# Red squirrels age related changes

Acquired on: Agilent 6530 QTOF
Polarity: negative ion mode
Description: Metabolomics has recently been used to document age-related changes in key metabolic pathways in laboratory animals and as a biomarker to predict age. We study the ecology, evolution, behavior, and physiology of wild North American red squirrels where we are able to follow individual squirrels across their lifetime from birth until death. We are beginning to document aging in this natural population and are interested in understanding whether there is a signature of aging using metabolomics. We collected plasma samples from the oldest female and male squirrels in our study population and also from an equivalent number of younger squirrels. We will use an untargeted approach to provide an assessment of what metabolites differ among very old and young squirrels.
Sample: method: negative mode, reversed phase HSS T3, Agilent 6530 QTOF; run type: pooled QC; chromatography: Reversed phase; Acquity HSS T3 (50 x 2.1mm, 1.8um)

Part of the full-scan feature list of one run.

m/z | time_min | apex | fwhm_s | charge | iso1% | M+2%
381.260 | 22.04 | 5.0e3 | 6 | 1 | 22 | -
594.304 | 22.04 | 4.3e3 | 4 | 1 | 41 | -
163.897 | 22.04 | 3.0e3 | 13 | - | - | -
617.405 | 22.04 | 2.8e3 | 3 | 1 | 45 | 17
660.262 | 22.04 | 2.7e3 | 4 | 1 | 42 | -
602.300 | 22.04 | 2.5e3 | 3 | - | - | -
119.908 | 22.04 | 2.3e3 | 15 | - | - | -
724.304 | 22.04 | 2.2e3 | 4 | 1 | 36 | -
534.239 | 22.04 | 1.4e3 | 4 | - | - | -
165.895 | 22.04 | 1.3e3 | 14 | - | - | -
598.248 | 22.04 | 1.2e3 | 5 | - | - | -
460.364 | 22.05 | 8.5e3 | 3 | - | - | -
450.335 | 22.05 | 6.3e3 | 3 | - | - | -
584.278 | 22.05 | 1.8e3 | 4 | - | - | -
451.333 | 22.05 | 1.7e3 | 3 | - | - | -
215.033 | 22.05 | 1.4e3 | 18 | - | - | -
159.946 | 22.05 | 1.3e3 | 11 | - | - | -
568.269 | 22.06 | 4.3e3 | 3 | 1 | 32 | -
498.320 | 22.06 | 2.6e3 | 3 | 1 | 42 | -
452.333 | 22.06 | 2.1e3 | 4 | - | - | -
128.950 | 22.06 | 2.0e3 | 15 | - | - | -
583.323 | 22.06 | 2.0e3 | 4 | - | - | -
438.264 | 22.06 | 1.8e3 | 3 | - | - | -
600.207 | 22.06 | 1.4e3 | 3 | - | - | -
288.621 | 22.06 | 1.4e3 | 6 | - | - | -
347.257 | 22.06 | 1.3e3 | 4 | - | - | -
134.893 | 22.07 | 4.1e3 | 53 | 1 | 16 | 46
582.264 | 22.07 | 1.5e3 | 2 | - | - | -
146.925 | 22.07 | 1.5e3 | 17 | - | - | -
552.328 | 22.08 | 3.0e3 | 3 | 1 | 50 | -
248.961 | 22.08 | 2.3e3 | 13 | - | - | -
369.234 | 22.08 | 1.9e3 | 5 | - | - | -
379.262 | 22.08 | 1.9e3 | 7 | - | - | -
279.164 | 22.09 | 4.6e3 | 7 | 1 | 19 | -
469.318 | 22.09 | 3.9e3 | 3 | - | - | -
407.286 | 22.09 | 3.3e3 | 5 | 1 | 32 | 21
389.254 | 22.09 | 2.7e3 | 4 | 1 | 23 | -
312.173 | 22.09 | 1.5e3 | 5 | - | - | -
335.221 | 22.09 | 8.4e3 | 3 | 1 | 21 | -
271.227 | 22.09 | 2.8e3 | 3 | - | - | -
333.220 | 22.09 | 2.6e3 | 4 | - | - | -
357.263 | 22.09 | 1.7e3 | 3 | - | - | -
435.311 | 22.10 | 3.3e3 | 4 | - | - | -
351.252 | 22.10 | 1.8e3 | 4 | - | - | -
636.262 | 22.11 | 7.6e3 | 3 | 1 | 37 | 13
622.292 | 22.11 | 6.8e3 | 2 | - | - | -
832.571 | 22.11 | 6.2e3 | 3 | - | - | -
700.306 | 22.11 | 6.0e3 | 2 | 1 | 37 | -
269.212 | 22.11 | 3.3e3 | 2 | - | - | -
694.288 | 22.11 | 3.1e3 | 3 | 1 | 43 | -
365.233 | 22.11 | 2.6e3 | 5 | - | - | -
816.574 | 22.11 | 2.4e3 | 4 | 1 | 69 | -
768.292 | 22.11 | 1.9e3 | 2 | 1 | 34 | -
486.342 | 22.11 | 1.6e3 | 5 | - | - | -
426.172 | 22.11 | 1.6e3 | 3 | - | - | -
712.263 | 22.11 | 1.3e3 | 4 | - | - | -
650.277 | 22.12 | 7.8e3 | 6 | 1 | 40 | 16
401.290 | 22.12 | 3.8e3 | 4 | 1 | 29 | -
213.185 | 22.12 | 3.1e3 | 3 | - | - | -
227.201 | 22.12 | 2.6e3 | 3 | - | - | -
466.296 | 22.12 | 1.9e3 | 2 | - | - | -
281.170 | 22.12 | 1.8e3 | 3 | - | - | -
868.574 | 22.12 | 1.7e3 | 3 | - | - | -
621.367 | 22.12 | 1.5e3 | 3 | - | - | -
701.444 | 22.13 | 3.2e3 | 3 | 1 | 61 | 82
447.190 | 22.13 | 2.5e3 | 3 | - | - | -
955.710 | 22.14 | 5.9e3 | 2 | - | - | -
566.550 | 22.14 | 2.5e3 | 5 | - | - | -
621.507 | 22.14 | 4.8e3 | 2 | 1 | 43 | -
382.183 | 22.14 | 4.2e3 | 5 | - | - | -
386.198 | 22.14 | 3.9e3 | 4 | 1 | 27 | -
399.188 | 22.14 | 2.2e3 | 6 | - | - | -
383.226 | 22.14 | 2.0e3 | 5 | 1 | 40 | -
300.415 | 22.14 | 1.6e3 | 4 | - | - | -
528.309 | 22.15 | 2.6e3 | 6 | 1 | 38 | -
479.309 | 22.16 | 3.7e3 | 3 | - | - | -
279.230 | 22.16 | 1.7e3 | 5 | - | - | -
798.524 | 22.16 | 1.6e3 | 3 | 1 | 49 | -
602.302 | 22.16 | 1.6e3 | 3 | - | - | -
410.140 | 22.17 | 8.2e3 | 3 | 1 | 30 | -
953.564 | 22.17 | 5.9e3 | 2 | 1 | 51 | -
576.204 | 22.17 | 3.1e3 | 3 | 1 | 48 | -
674.278 | 22.17 | 1.5e3 | 7 | 1 | 58 | -
544.269 | 22.18 | 6.9e3 | 4 | 1 | 35 | -
977.565 | 22.18 | 4.8e3 | 3 | 1 | 63 | -
295.228 | 22.18 | 4.5e3 | 3 | 1 | 23 | -
656.318 | 22.18 | 3.3e3 | 9 | - | - | -
249.185 | 22.18 | 3.3e3 | 3 | - | - | -
600.204 | 22.18 | 1.5e3 | 3 | 1 | 40 | -
469.318 | 22.19 | 6.2e3 | 3 | 1 | 35 | 12
568.270 | 22.19 | 4.7e3 | 3 | 1 | 26 | -
431.309 | 22.19 | 2.5e3 | 2 | 1 | 36 | -
490.297 | 22.19 | 1.5e3 | 5 | - | - | -
480.312 | 22.19 | 5.9e3 | 3 | - | - | -
626.276 | 22.19 | 5.8e3 | 3 | - | - | -
451.307 | 22.19 | 4.0e3 | 4 | - | - | -
225.186 | 22.19 | 3.0e3 | 4 | 1 | 18 | -
614.338 | 22.19 | 1.6e3 | 5 | - | - | -
530.504 | 22.19 | 1.6e3 | 3 | - | - | -
455.268 | 22.19 | 1.3e3 | 5 | - | - | -
351.253 | 22.20 | 3.4e3 | 3 | 1 | 23 | -
598.290 | 22.20 | 3.0e3 | 4 | 1 | 34 | -
947.614 | 22.20 | 2.0e3 | 4 | 1 | 47 | -
397.293 | 22.21 | 4.0e3 | 2 | 1 | 17 | -
333.220 | 22.21 | 3.5e3 | 8 | 1 | 27 | -
546.320 | 22.21 | 1.7e3 | 3 | - | - | -
868.569 | 22.21 | 1.4e3 | 3 | - | - | -
844.581 | 22.21 | 1.4e3 | 3 | 1 | 52 | 46
393.279 | 22.21 | 1.2e3 | 16 | - | - | -
257.212 | 22.22 | 4.9e3 | 4 | 1 | 14 | -
622.292 | 22.22 | 3.5e3 | 4 | 1 | 36 | -
690.275 | 22.22 | 1.6e3 | 4 | - | - | -
464.282 | 22.22 | 1.3e3 | 6 | - | - | -
432.215 | 22.22 | 1.2e3 | 2 | - | - | -
375.254 | 22.23 | 6.4e3 | 3 | 1 | 26 | -
213.186 | 22.23 | 6.4e3 | 3 | 1 | 16 | -
700.307 | 22.23 | 2.9e3 | 5 | 1 | 44 | -
281.173 | 22.23 | 1.9e3 | 3 | - | - | -
342.115 | 22.23 | 1.9e3 | 3 | - | - | -
595.384 | 22.23 | 1.6e3 | 4 | - | - | -
215.032 | 22.23 | 1.4e3 | 5 | - | - | -
323.176 | 22.24 | 2.0e3 | 7 | - | - | -
163.897 | 22.24 | 2.2e3 | 6 | - | - | -
119.908 | 22.24 | 1.8e3 | 6 | - | - | -
580.316 | 22.25 | 8.4e3 | 4 | 1 | 34 | 36
381.260 | 22.25 | 5.5e3 | 5 | 1 | 28 | -
399.232 | 22.25 | 4.3e3 | 3 | - | - | -
658.333 | 22.25 | 3.8e3 | 4 | 1 | 39 | -
134.892 | 22.25 | 3.8e3 | 5 | - | - | -
882.586 | 22.25 | 3.5e3 | 4 | 1 | 55 | 22
908.600 | 22.25 | 2.1e3 | 3 | 1 | 71 | -
117.928 | 22.25 | 1.7e3 | 7 | - | - | -
98.939 | 22.25 | 1.5e3 | 7 | - | - | -
681.385 | 22.25 | 1.3e3 | 3 | - | - | -
385.237 | 22.26 | 7.0e3 | 3 | - | - | -
319.264 | 22.26 | 6.9e3 | 3 | 1 | 23 | -
174.955 | 22.26 | 4.3e3 | 5 | - | - | -
248.961 | 22.26 | 1.9e3 | 7 | - | - | -
401.233 | 22.26 | 1.9e3 | 2 | - | - | -
593.270 | 22.26 | 1.3e3 | 6 | - | - | -
192.928 | 22.26 | 1.2e3 | 7 | - | - | -
502.294 | 22.27 | 5.2e3 | 4 | - | - | -
411.309 | 22.27 | 1.8e3 | 5 | - | - | -
614.346 | 22.28 | 7.6e3 | 3 | 1 | 29 | -
577.374 | 22.28 | 7.0e3 | 3 | - | - | -
598.290 | 22.28 | 5.9e3 | 2 | - | - | -
676.305 | 22.28 | 5.4e3 | 3 | - | - | -
461.327 | 22.28 | 3.1e3 | 3 | 1 | 40 | -
670.288 | 22.28 | 2.5e3 | 3 | - | - | -
834.584 | 22.28 | 2.2e3 | 2 | - | - | -
744.295 | 22.28 | 1.6e3 | 3 | - | - | -
688.264 | 22.28 | 1.6e3 | 8 | - | - | -
738.275 | 22.28 | 1.4e3 | 3 | - | - | -
626.278 | 22.29 | 8.3e3 | 6 | 1 | 38 | 14
612.262 | 22.29 | 6.6e3 | 6 | - | - | -
487.293 | 22.29 | 5.8e3 | 3 | 1 | 31 | -
792.577 | 22.29 | 3.5e3 | 2 | 1 | 43 | -
409.277 | 22.29 | 3.4e3 | 2 | - | - | -
511.295 | 22.29 | 2.3e3 | 4 | - | - | -
426.173 | 22.29 | 2.0e3 | 3 | - | - | -
816.512 | 22.29 | 1.8e3 | 6 | 1 | 54 | -
295.227 | 22.29 | 3.3e3 | 7 | - | - | -
445.177 | 22.29 | 2.0e3 | 2 | - | - | -
343.083 | 22.30 | 4.4e3 | 4 | 1 | 22 | -
481.314 | 22.30 | 4.3e3 | 6 | 1 | 20 | -
271.228 | 22.32 | 6.0e3 | 3 | 1 | 15 | -
661.433 | 22.32 | 5.5e3 | 3 | 1 | 48 | 13
703.337 | 22.32 | 2.1e3 | 2 | - | - | -
714.512 | 22.32 | 1.5e3 | 5 | 1 | 46 | -
255.231 | 22.32 | 1.3e3 | 4 | - | - | -
645.491 | 22.33 | 7.3e3 | 3 | 1 | 48 | 21
631.476 | 22.33 | 7.3e3 | 3 | 1 | 49 | 21
701.341 | 22.33 | 3.3e3 | 2 | - | - | -
327.254 | 22.34 | 7.5e3 | 3 | 1 | 20 | -
520.266 | 22.34 | 2.7e3 | 3 | 1 | 24 | -
820.551 | 22.34 | 2.1e3 | 3 | - | - | -
380.273 | 22.34 | 1.2e3 | 23 | - | - | -
275.200 | 22.34 | 7.8e3 | 3 | 1 | 20 | -
973.626 | 22.34 | 6.6e3 | 3 | 1 | 55 | 21
413.272 | 22.34 | 2.9e3 | 4 | 1 | 32 | -
844.550 | 22.34 | 2.5e3 | 4 | 1 | 40 | -
389.270 | 22.34 | 2.3e3 | 7 | 1 | 30 | -
428.130 | 22.34 | 2.1e3 | 3 | - | - | -
512.337 | 22.34 | 1.7e3 | 3 | - | - | -
506.331 | 22.34 | 1.4e3 | 4 | - | - | -
652.298 | 22.34 | 1.3e3 | 4 | - | - | -
424.302 | 22.34 | 1.3e3 | 4 | - | - | -
343.187 | 22.34 | 1.2e3 | 5 | - | - | -
997.625 | 22.35 | 4.4e3 | 4 | 1 | 59 | -
806.502 | 22.35 | 2.8e3 | 9 | 1 | 52 | -
546.284 | 22.35 | 2.3e3 | 3 | - | - | -
313.273 | 22.35 | 1.9e3 | 5 | - | - | -
353.203 | 22.35 | 1.8e3 | 8 | - | - | -
610.328 | 22.35 | 1.5e3 | 4 | - | - | -
342.266 | 22.35 | 1.3e3 | 5 | - | - | -
676.299 | 22.36 | 5.4e3 | 4 | - | - | -
423.311 | 22.36 | 4.2e3 | 4 | - | - | -
325.275 | 22.36 | 3.8e3 | 3 | 1 | 23 | -
598.291 | 22.36 | 3.0e3 | 5 | - | - | -
365.267 | 22.36 | 2.7e3 | 5 | - | - | -
380.131 | 22.36 | 2.5e3 | 3 | - | - | -
134.864 | 22.36 | 1.7e3 | 12 | - | - | -
599.309 | 22.36 | 1.6e3 | 4 | - | - | -
424.156 | 22.36 | 1.3e3 | 3 | - | - | -
720.302 | 22.36 | 1.3e3 | 3 | - | - | -
358.253 | 22.36 | 1.3e3 | 2 | - | - | -
600.292 | 22.36 | 1.3e3 | 5 | - | - | -
460.283 | 22.37 | 5.6e3 | 3 | - | - | -
726.321 | 22.37 | 3.0e3 | 2 | - | - | -
662.278 | 22.37 | 2.9e3 | 4 | 1 | 44 | -
648.304 | 22.37 | 2.8e3 | 3 | 1 | 41 | 45
319.190 | 22.37 | 2.8e3 | 4 | - | - | -
670.392 | 22.37 | 2.3e3 | 4 | - | - | -
856.517 | 22.37 | 1.8e3 | 4 | 1 | 81 | -
744.293 | 22.37 | 1.6e3 | 4 | - | - | -
447.311 | 22.37 | 1.5e3 | 5 | - | - | -
850.528 | 22.37 | 1.3e3 | 3 | 1 | 52 | -
399.132 | 22.37 | 1.3e3 | 4 | - | - | -
738.277 | 22.37 | 1.3e3 | 4 | 1 | 42 | -
578.347 | 22.38 | 4.3e3 | 3 | - | - | -
409.306 | 22.38 | 4.1e3 | 2 | - | - | -
117.928 | 22.38 | 1.8e3 | 4 | - | - | -
579.358 | 22.38 | 1.6e3 | 4 | - | - | -
461.302 | 22.38 | 1.4e3 | 5 | - | - | -
800.510 | 22.38 | 1.4e3 | 5 | 1 | 66 | -
215.033 | 22.38 | 1.2e3 | 3 | - | - | -
367.244 | 22.39 | 6.9e3 | 2 | 1 | 26 | 41
381.261 | 22.39 | 5.7e3 | 4 | 1 | 32 | 42
682.334 | 22.39 | 4.5e3 | 3 | 1 | 39 | -
134.892 | 22.39 | 2.9e3 | 4 | - | - | -
407.280 | 22.39 | 2.7e3 | 3 | 1 | 33 | -
163.897 | 22.39 | 2.6e3 | 4 | - | - | -
119.907 | 22.39 | 2.0e3 | 4 | - | - | -
672.304 | 22.39 | 1.5e3 | 3 | - | - | -
241.216 | 22.39 | 1.5e3 | 5 | - | - | -
433.296 | 22.39 | 1.5e3 | 7 | - | - | -
375.255 | 22.39 | 1.4e3 | 5 | - | - | -
98.939 | 22.39 | 1.2e3 | 5 | - | - | -
451.309 | 22.39 | 5.8e3 | 3 | - | - | -
441.279 | 22.39 | 4.7e3 | 2 | - | - | -
239.201 | 22.39 | 3.3e3 | 7 | - | - | -
174.955 | 22.39 | 3.3e3 | 4 | - | - | -
341.270 | 22.39 | 2.3e3 | 3 | - | - | -
594.286 | 22.39 | 1.9e3 | 3 | - | - | -
102.934 | 22.39 | 1.4e3 | 5 | - | - | -
473.364 | 22.40 | 7.0e3 | 3 | 1 | 35 | -
373.167 | 22.40 | 3.1e3 | 5 | 1 | 21 | -
505.351 | 22.40 | 1.7e3 | 2 | - | - | -
770.308 | 22.40 | 1.6e3 | 2 | - | - | -
553.357 | 22.40 | 1.3e3 | 3 | - | - | -
638.279 | 22.41 | 5.0e3 | 7 | - | - | -
379.273 | 22.41 | 4.2e3 | 25 | - | - | -
173.927 | 22.41 | 3.2e3 | 10 | - | - | -
129.936 | 22.41 | 2.8e3 | 10 | - | - | -
827.529 | 22.41 | 1.9e3 | 5 | 1 | 49 | -
652.293 | 22.42 | 8.2e3 | 6 | - | - | -
465.313 | 22.42 | 2.2e3 | 3 | - | - | -
463.297 | 22.43 | 3.6e3 | 3 | - | - | -
281.249 | 22.44 | 1.7e3 | 5 | - | - | -
385.239 | 22.44 | 5.7e3 | 3 | 1 | 26 | -
421.206 | 22.44 | 1.8e3 | 3 | - | - | -
409.296 | 22.45 | 5.5e3 | 3 | 1 | 31 | -
957.596 | 22.45 | 4.4e3 | 3 | 1 | 54 | -
653.298 | 22.45 | 3.1e3 | 6 | - | - | -
578.221 | 22.45 | 2.3e3 | 4 | 1 | 46 | 36
906.590 | 22.45 | 1.8e3 | 3 | - | - | -
973.626 | 22.45 | 1.3e3 | 4 | - | - | -
987.640 | 22.46 | 3.4e3 | 3 | 1 | 60 | -
696.305 | 22.46 | 2.2e3 | 7 | - | - | -
639.282 | 22.46 | 2.2e3 | 7 | - | - | -
714.277 | 22.46 | 1.9e3 | 6 | - | - | -
946.671 | 22.46 | 1.7e3 | 3 | 1 | 49 | -
594.277 | 22.46 | 1.6e3 | 6 | - | - | -
297.243 | 22.47 | 6.3e3 | 4 | 1 | 18 | -
624.308 | 22.47 | 5.1e3 | 4 | 1 | 33 | -
702.321 | 22.47 | 5.0e3 | 4 | 1 | 36 | -
832.516 | 22.47 | 3.8e3 | 7 | 1 | 55 | 24
792.577 | 22.47 | 2.8e3 | 3 | - | - | -
467.328 | 22.47 | 2.2e3 | 12 | 1 | 31 | -
545.316 | 22.47 | 1.9e3 | 4 | - | - | -
603.501 | 22.47 | 1.8e3 | 3 | - | - | -
692.294 | 22.47 | 1.7e3 | 4 | - | - | -
888.564 | 22.47 | 1.7e3 | 12 | - | - | -
770.309 | 22.47 | 1.7e3 | 4 | - | - | -
119.908 | 22.47 | 1.7e3 | 4 | - | - | -
535.366 | 22.47 | 1.6e3 | 4 | - | - | -
339.216 | 22.48 | 4.6e3 | 3 | - | - | -
504.308 | 22.48 | 3.1e3 | 3 | - | - | -
299.256 | 22.48 | 2.6e3 | 4 | - | - | -
354.152 | 22.48 | 2.3e3 | 3 | - | - | -
536.256 | 22.48 | 1.8e3 | 5 | - | - | -
275.185 | 22.48 | 1.2e3 | 4 | - | - | -
251.202 | 22.48 | 1.2e3 | 4 | - | - | -
593.275 | 22.49 | 4.8e3 | 6 | - | - | -
134.891 | 22.49 | 3.3e3 | 3 | - | - | -
313.171 | 22.49 | 3.3e3 | 5 | - | - | -
414.136 | 22.49 | 2.2e3 | 4 | - | - | -
953.537 | 22.49 | 1.3e3 | 11 | - | - | -
356.131 | 22.49 | 5.6e3 | 4 | - | - | -
375.134 | 22.49 | 5.1e3 | 5 | 1 | 21 | 34
538.334 | 22.49 | 5.1e3 | 4 | 1 | 54 | -
346.101 | 22.49 | 4.9e3 | 3 | - | - | -
477.392 | 22.49 | 4.8e3 | 2 | - | - | -
328.133 | 22.49 | 3.5e3 | 3 | - | - | -
363.176 | 22.49 | 3.3e3 | 3 | - | - | -
357.146 | 22.49 | 3.0e3 | 3 | - | - | -
285.162 | 22.49 | 2.9e3 | 3 | - | - | -
365.106 | 22.49 | 2.4e3 | 3 | - | - | -
749.553 | 22.49 | 2.3e3 | 2 | - | - | -
608.332 | 22.49 | 2.2e3 | 3 | 1 | 40 | -
348.100 | 22.49 | 2.0e3 | 3 | - | - | -
514.309 | 22.49 | 2.0e3 | 3 | - | - | -
344.280 | 22.49 | 1.9e3 | 3 | - | - | -
816.536 | 22.49 | 1.8e3 | 3 | 1 | 49 | -
342.151 | 22.49 | 1.8e3 | 3 | - | - | -
347.111 | 22.49 | 1.7e3 | 3 | - | - | -
864.565 | 22.49 | 1.6e3 | 21 | - | - | -
323.184 | 22.49 | 1.4e3 | 2 | - | - | -
565.337 | 22.49 | 1.3e3 | 7 | - | - | -
273.208 | 22.50 | 7.0e3 | 3 | 1 | 19 | -
573.491 | 22.50 | 5.7e3 | 4 | 1 | 44 | 14
559.475 | 22.50 | 5.0e3 | 4 | 1 | 43 | 21
400.156 | 22.50 | 4.2e3 | 4 | 1 | 42 | -
606.336 | 22.50 | 3.2e3 | 3 | - | - | -
739.539 | 22.50 | 2.1e3 | 2 | - | - | -
684.340 | 22.50 | 2.0e3 | 2 | - | - | -
607.350 | 22.50 | 1.7e3 | 5 | - | - | -
596.341 | 22.50 | 1.7e3 | 4 | - | - | -
581.478 | 22.51 | 7.0e3 | 3 | 1 | 48 | -
736.550 | 22.51 | 6.1e3 | 3 | 1 | 44 | -
804.538 | 22.51 | 2.3e3 | 2 | 1 | 59 | -
945.631 | 22.51 | 2.0e3 | 2 | 1 | 56 | -
653.406 | 22.51 | 2.0e3 | 3 | 1 | 57 | -
690.322 | 22.52 | 5.4e3 | 4 | 1 | 33 | -
640.293 | 22.52 | 4.9e3 | 3 | 1 | 38 | 17
494.325 | 22.52 | 4.5e3 | 3 | 1 | 34 | -
626.280 | 22.52 | 4.4e3 | 3 | 1 | 45 | -
850.619 | 22.52 | 4.4e3 | 2 | 1 | 61 | -
820.519 | 22.52 | 3.3e3 | 4 | 1 | 54 | 30
439.341 | 22.52 | 3.1e3 | 3 | 1 | 46 | -
680.296 | 22.52 | 2.3e3 | 4 | - | - | -
423.281 | 22.52 | 2.1e3 | 2 | - | - | -
614.308 | 22.52 | 2.1e3 | 3 | - | - | -
758.311 | 22.52 | 1.9e3 | 3 | - | - | -
415.286 | 22.53 | 7.0e3 | 4 | 1 | 29 | -
612.307 | 22.53 | 5.3e3 | 4 | - | - | -
363.253 | 22.53 | 4.2e3 | 3 | - | - | -
975.643 | 22.53 | 3.6e3 | 2 | 1 | 48 | -
369.239 | 22.53 | 3.3e3 | 8 | - | - | -
174.955 | 22.53 | 2.5e3 | 7 | - | - | -
924.629 | 22.53 | 1.3e3 | 3 | - | - | -
368.249 | 22.54 | 2.2e3 | 5 | - | - | -
435.311 | 22.54 | 2.0e3 | 8 | - | - | -
900.629 | 22.54 | 1.5e3 | 2 | 1 | 53 | -
449.326 | 22.54 | 4.6e3 | 6 | - | - | -
499.286 | 22.54 | 1.7e3 | 2 | - | - | -
285.241 | 22.54 | 1.3e3 | 7 | - | - | -
516.322 | 22.55 | 5.7e3 | 3 | 1 | 30 | 37
425.149 | 22.55 | 4.8e3 | 6 | 1 | 23 | 45
406.146 | 22.55 | 4.1e3 | 4 | - | - | -
645.554 | 22.55 | 3.8e3 | 3 | 1 | 45 | -
459.308 | 22.55 | 2.6e3 | 4 | - | - | -
664.295 | 22.55 | 2.1e3 | 3 | - | - | -
532.333 | 22.55 | 1.9e3 | 3 | - | - | -
325.272 | 22.55 | 1.9e3 | 4 | - | - | -
729.348 | 22.55 | 1.2e3 | 3 | - | - | -
786.564 | 22.56 | 7.1e3 | 3 | 1 | 45 | 15
438.301 | 22.56 | 6.7e3 | 3 | - | - | -
650.325 | 22.56 | 3.2e3 | 3 | - | - | -
858.533 | 22.56 | 2.1e3 | 4 | - | - | -
415.119 | 22.56 | 1.9e3 | 5 | - | - | -
417.121 | 22.56 | 1.6e3 | 5 | - | - | -
441.322 | 22.56 | 1.5e3 | 2 | - | - | -
758.567 | 22.57 | 4.5e3 | 3 | 1 | 52 | -
647.344 | 22.57 | 3.7e3 | 3 | 1 | 51 | 63
265.217 | 22.57 | 2.9e3 | 4 | - | - | -
798.562 | 22.57 | 2.7e3 | 3 | 1 | 53 | -
392.167 | 22.57 | 2.4e3 | 4 | - | - | -
128.949 | 22.57 | 2.1e3 | 9 | - | - | -
481.180 | 22.57 | 1.9e3 | 4 | - | - | -
375.152 | 22.57 | 1.7e3 | 4 | - | - | -
664.413 | 22.57 | 1.6e3 | 2 | - | - | -
136.891 | 22.57 | 1.6e3 | 9 | - | - | -
960.569 | 22.57 | 1.6e3 | 3 | - | - | -
450.326 | 22.57 | 1.5e3 | 8 | - | - | -
471.152 | 22.57 | 1.3e3 | 3 | - | - | -
407.088 | 22.57 | 1.3e3 | 3 | - | - | -
413.192 | 22.58 | 8.2e3 | 3 | 1 | 28 | -
337.166 | 22.58 | 7.0e3 | 3 | 1 | 20 | -
555.438 | 22.58 | 6.6e3 | 3 | 1 | 44 | -
877.626 | 22.58 | 6.6e3 | 3 | 1 | 60 | -
134.893 | 22.58 | 4.1e3 | 5 | - | - | -
403.160 | 22.58 | 3.5e3 | 3 | - | - | -
713.402 | 22.58 | 2.9e3 | 2 | - | - | -
871.607 | 22.58 | 2.9e3 | 3 | 1 | 63 | -
635.383 | 22.58 | 2.8e3 | 4 | - | - | -
945.610 | 22.58 | 2.6e3 | 2 | 1 | 55 | -
692.411 | 22.58 | 2.4e3 | 3 | 1 | 63 | -
431.158 | 22.58 | 2.3e3 | 3 | - | - | -
707.398 | 22.58 | 2.0e3 | 3 | 1 | 51 | -
